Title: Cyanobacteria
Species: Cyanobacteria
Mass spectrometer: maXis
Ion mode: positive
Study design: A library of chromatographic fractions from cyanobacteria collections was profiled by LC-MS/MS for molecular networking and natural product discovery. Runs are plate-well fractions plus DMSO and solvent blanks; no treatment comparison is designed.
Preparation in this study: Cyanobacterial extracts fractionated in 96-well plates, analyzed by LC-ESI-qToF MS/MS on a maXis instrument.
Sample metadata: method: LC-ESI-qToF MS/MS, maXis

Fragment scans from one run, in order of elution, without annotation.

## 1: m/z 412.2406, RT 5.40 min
412.243 100.0; 409.236 5.7; 353.107 3.3; 409.740 3.3; 410.236 2.7; 130.048 2.1; 199.127 2.1; 393.234 2.1
146.093 2.0; 218.100 1.9; 145.046 1.9; 402.284 1.8; 121.068 1.8; 155.073 1.8; 284.962 1.8; 233.078 1.7
139.069 1.7; 173.082 1.7; 297.163 1.7; 301.162 1.7; 133.086 1.6; 356.206 1.6; 177.110 1.5; 221.138 1.5
236.080 1.5; 336.046 1.5; 401.761 1.5; 267.004 1.5; 399.253 1.5; 200.104 1.4; 399.161 1.4; 165.098 1.4
265.176 1.4; 409.670 1.4; 150.064 1.4; 178.116 1.4

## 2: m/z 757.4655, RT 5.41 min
757.469 100.0; 753.512 1.2; 754.513 1.2; 454.794 1.1; 278.230 1.1; 718.473 1.0; 206.112 1.0; 404.879 1.0
313.264 0.9; 530.810 0.9; 618.297 0.9; 755.500 0.9; 649.041 0.9; 555.429 0.9; 682.224 0.9; 720.961 0.8
730.288 0.8; 617.807 0.8; 200.102 0.8; 293.050 0.8; 660.242 0.8; 736.485 0.7; 746.282 0.7; 749.225 0.7
240.904 0.7; 279.217 0.7; 694.892 0.7; 233.196 0.7; 258.905 0.7; 421.662 0.7; 427.237 0.7; 672.044 0.7
636.112 0.7; 638.821 0.7; 719.461 0.7

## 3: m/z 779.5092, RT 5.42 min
779.514 100.0; 233.190 28.4; 397.246 24.0; 277.216 21.7; 177.113 18.9; 353.217 17.8; 133.090 17.1; 321.242 13.4
165.090 13.2; 629.414 12.5; 777.434 11.4; 276.235 11.2; 519.674 11.0; 147.083 10.3; 148.118 10.3; 179.124 9.9
221.173 9.5; 435.308 9.5; 710.214 9.4; 219.130 9.2; 275.234 9.2; 263.145 9.0; 149.137 8.6; 473.259 8.6
476.894 8.6; 121.066 8.4; 226.951 8.4; 519.846 8.4; 217.119 8.3; 265.164 8.3; 367.208 8.3; 205.148 8.1
775.426 7.9; 191.103 7.5; 398.235 7.5; 596.245 7.5

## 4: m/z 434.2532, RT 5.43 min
434.255 100.0; 431.250 4.9; 431.750 3.6; 367.202 3.4; 326.270 2.5; 299.283 2.4; 424.265 2.4; 412.922 2.4
315.165 2.2; 423.261 2.1; 233.074 2.1; 145.015 2.0; 228.125 2.0; 423.752 2.0; 427.752 2.0; 335.104 1.9
331.183 1.9; 305.911 1.9; 424.716 1.9; 408.209 1.8; 367.699 1.8; 431.911 1.8; 98.983 1.8; 197.082 1.8
100.992 1.7; 106.048 1.7; 145.070 1.7; 410.193 1.7; 229.115 1.6; 262.126 1.6; 326.704 1.6; 100.077 1.6

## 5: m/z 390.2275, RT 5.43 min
390.230 100.0; 387.725 7.4; 387.220 5.8; 177.114 4.8; 386.850 3.1; 320.130 2.7; 218.091 2.6; 133.083 2.5
114.126 2.4; 234.048 2.3; 326.355 2.3; 350.207 2.3; 165.090 2.2; 199.093 2.2; 205.089 2.2; 296.004 2.2
388.227 2.2; 320.063 2.1; 366.392 2.1; 379.112 2.1; 121.068 2.0; 315.667 2.0; 235.063 1.9; 257.131 1.9
332.111 1.9; 147.085 1.8; 149.025 1.8; 163.075 1.8; 219.136 1.8; 388.668 1.8; 111.037 1.7; 221.139 1.7
182.090 1.7

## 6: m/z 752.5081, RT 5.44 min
752.516 100.0; 735.482 9.8; 277.219 8.4; 233.188 7.4; 133.085 4.6; 595.244 4.2; 736.494 4.2; 231.177 3.9
273.129 3.3; 623.377 3.2; 398.243 3.2; 278.222 3.1; 403.023 3.1; 440.188 2.8; 175.186 2.8; 515.613 2.8
446.191 2.7; 637.383 2.7; 429.255 2.6; 121.067 2.5; 200.117 2.5; 479.261 2.5; 750.563 2.5; 571.022 2.5
458.698 2.4; 474.238 2.4; 506.696 2.4; 725.923 2.4; 177.114 2.3; 75.966 2.3; 199.090 2.3; 593.542 2.3
147.078 2.2; 465.244 2.2; 650.212 2.2; 706.951 2.2

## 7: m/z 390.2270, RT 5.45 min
390.229 100.0; 387.723 8.5; 387.225 4.0; 199.120 2.6; 177.112 2.1; 199.093 2.0; 388.721 2.0; 231.913 1.6
202.078 1.5; 374.319 1.5; 243.155 1.4; 146.057 1.4; 221.235 1.4; 162.112 1.4; 315.180 1.4; 367.703 1.4
97.087 1.3; 159.068 1.3; 111.042 1.3; 131.055 1.3; 134.093 1.3; 347.665 1.3; 303.924 1.3; 365.710 1.3
165.085 1.2; 365.212 1.2; 161.062 1.2; 230.125 1.2; 346.960 1.2; 388.218 1.2; 209.112 1.2; 121.065 1.1
221.155 1.1; 237.145 1.1; 233.076 1.1

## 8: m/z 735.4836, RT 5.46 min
735.489 100.0; 277.216 28.7; 177.113 23.3; 233.188 18.0; 133.084 16.7; 321.241 13.1; 623.366 11.6; 221.137 11.1
441.266 8.8; 309.192 8.7; 397.242 8.6; 235.130 8.1; 259.213 6.9; 669.426 6.6; 278.218 6.4; 279.163 6.1
353.209 6.0; 211.138 5.9; 265.162 5.8; 234.195 5.6; 430.253 5.2; 366.274 5.1; 247.212 5.0; 731.429 5.0
343.275 4.9; 231.177 4.7; 733.253 4.4; 79.924 4.3; 113.886 4.3; 593.242 4.3; 131.071 4.2; 411.294 4.2
692.497 4.2; 299.186 4.1; 648.428 4.1; 165.107 4.0

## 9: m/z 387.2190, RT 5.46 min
387.219 100.0; 133.062 7.6; 233.069 6.9; 251.126 6.8; 273.125 5.8; 338.670 5.8; 365.707 5.0; 271.159 4.8
321.124 4.7; 199.060 4.6; 344.112 4.6; 244.122 4.6; 325.224 4.6; 266.903 4.5; 317.210 4.5; 152.979 4.4
160.071 4.2; 201.047 4.2; 349.221 4.2; 234.090 4.1; 163.112 4.0; 238.105 3.9; 256.088 3.9; 287.141 3.9
102.992 3.9; 218.099 3.9; 278.094 3.9; 347.064 3.9; 233.124 3.7; 355.133 3.7; 232.962 3.6; 301.172 3.6

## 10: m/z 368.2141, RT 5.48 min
368.216 100.0; 365.210 20.4; 365.707 19.0; 366.213 15.3; 251.113 10.5; 289.120 6.8; 133.087 6.5; 267.129 5.5
265.105 4.6; 246.123 4.2; 238.109 4.1; 146.059 3.9; 274.135 3.9; 343.186 3.8; 205.093 3.7; 256.104 3.7
229.109 3.7; 303.123 3.7; 259.113 3.5; 260.116 3.5; 147.047 3.5; 177.114 3.5; 228.059 3.5; 277.094 3.5
233.066 3.4; 251.075 3.3; 312.061 3.3; 347.173 3.3; 189.040 3.2; 215.089 3.2; 327.150 3.2; 160.074 3.2
273.112 3.2; 346.219 3.2; 366.711 3.2

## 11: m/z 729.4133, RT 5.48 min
729.415 100.0; 685.379 6.4; 101.006 4.7; 567.271 4.1; 611.245 3.9; 465.251 3.8; 178.092 3.3; 532.866 3.3
667.348 3.0; 211.998 3.0; 387.225 3.0; 396.117 3.0; 512.702 3.0; 688.210 2.9; 99.046 2.8; 228.949 2.8
587.633 2.8; 519.229 2.7; 604.280 2.7; 669.406 2.6; 294.175 2.6; 566.263 2.5; 567.242 2.5; 583.275 2.5
602.267 2.5; 660.769 2.5; 727.420 2.5; 727.468 2.5; 363.408 2.4; 118.149 2.4; 221.134 2.4; 233.187 2.4
528.237 2.4; 686.222 2.4

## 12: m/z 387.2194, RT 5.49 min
387.223 100.0; 133.064 17.7; 251.128 10.8; 277.093 10.8; 133.081 8.2; 365.707 7.9; 376.212 7.7; 156.073 7.6
177.161 7.6; 232.213 7.4; 323.676 7.4; 249.916 7.1; 149.027 7.0; 244.081 7.0; 271.123 6.8; 175.086 6.7
182.071 6.7; 282.940 6.7; 308.024 6.7; 385.176 6.7; 161.042 6.5; 218.100 6.5; 331.172 6.5; 360.228 6.5
335.292 6.3; 174.197 6.2; 214.113 6.2; 266.045 6.2; 139.074 6.0; 134.070 5.9; 287.149 5.9; 385.704 5.9
